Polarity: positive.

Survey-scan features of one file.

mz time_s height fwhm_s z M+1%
139.993 276 9.0e0 4 - -
154.988 276 1.2e1 5 - -
159.970 276 1.0e1 3 - -
582.154 277 3.1e1 2 - -
378.101 277 2.2e1 2 - -
115.966 277 1.7e1 14 - -
112.959 277 1.0e1 7 - -
163.137 278 3.2e1 3 - -
370.241 278 3.6e1 4 - -
610.195 279 1.0e1 4 - -
311.132 280 2.9e1 3 - -
538.243 280 2.2e1 3 - -
186.960 280 3.3e1 16 - -
594.157 280 1.9e1 4 - -
130.010 280 1.2e1 5 - -
171.994 280 1.1e1 5 - -
158.006 281 2.7e1 21 - -
165.061 281 9.1e0 4 - -
596.161 281 2.0e1 3 - -
581.158 281 8.9e0 2 - -
110.020 282 1.6e1 9 - -
111.985 282 1.5e1 4 - -
464.134 283 4.2e1 4 - -
169.984 283 1.2e1 3 - -
112.018 284 1.8e1 19 - -
110.018 284 1.6e1 8 - -
565.155 284 1.0e1 7 - -
448.102 284 3.4e1 4 - -
141.962 284 3.4e1 33 - -
655.183 284 3.1e1 4 - -
130.011 284 1.3e1 4 - -
159.976 285 8.9e0 5 - -
143.044 285 1.1e1 6 - -
344.261 286 1.4e1 3 - -
145.935 286 1.9e1 7 - -
169.980 286 1.3e1 3 - -
578.170 287 1.2e1 3 - -
117.939 287 1.0e1 5 - -
128.955 288 4.5e1 12 - -
595.166 289 4.2e1 4 - -
596.177 289 1.3e1 5 - -
158.011 290 2.4e1 4 - -
147.044 291 2.4e1 4 - -
679.104 291 2.2e1 4 - -
815.214 291 1.7e1 3 - -
429.072 291 1.2e1 4 - -
854.137 291 5.0e1 3 - -
855.149 291 4.9e1 3 - -
823.209 291 3.3e1 2 - -
624.286 291 2.8e1 8 - -
678.086 291 2.4e1 3 - -
828.170 291 1.5e1 3 - -
177.058 292 4.9e1 4 - -
186.959 292 2.9e1 4 - -
1624.361 292 1.8e1 3 - -
812.668 292 1.8e1 2 - -
793.189 292 3.0e1 4 - -
650.097 292 1.0e1 3 - -
413.069 293 2.3e1 5 2 70
211.138 293 1.7e1 4 - -
797.676 293 1.5e1 4 2 113
156.972 293 1.0e1 12 - -
775.212 293 3.3e1 4 - -
773.665 293 1.9e1 3 - -
159.965 294 1.2e1 3 - -
102.015 294 1.1e1 6 - -
130.969 294 4.9e1 7 - -
112.017 294 2.0e1 17 - -
347.080 295 3.9e1 2 - -
114.975 296 1.3e1 7 - -
112.959 298 1.4e1 5 - -
568.156 298 9.1e0 3 - -
141.966 298 2.6e1 2 - -
355.124 299 2.3e1 5 - -
186.961 300 3.6e1 19 - -
594.274 300 3.6e1 7 - -
145.935 300 1.4e1 4 - -
189.094 301 3.9e1 3 - -
130.012 301 1.6e1 8 - -
565.155 302 3.3e1 3 - -
738.116 302 2.3e1 3 - -
141.962 302 3.8e1 4 - -
171.996 302 1.2e1 9 - -
569.315 303 3.0e1 3 - -
540.252 303 1.5e1 2 - -
831.212 304 2.0e1 4 1 45
347.076 305 1.5e1 3 - -
158.005 305 2.8e1 5 - -
110.019 305 1.7e1 10 - -
114.972 305 1.1e1 5 - -
143.045 305 9.1e0 11 - -
159.965 306 1.0e1 4 - -
743.202 307 1.3e1 3 - -
186.963 307 3.9e1 6 - -
141.964 307 2.8e1 3 - -
139.988 307 1.0e1 4 - -
552.261 308 4.8e1 4 - -
191.147 308 3.0e1 3 - -
115.967 308 2.1e1 13 - -
209.159 308 1.3e1 2 - -
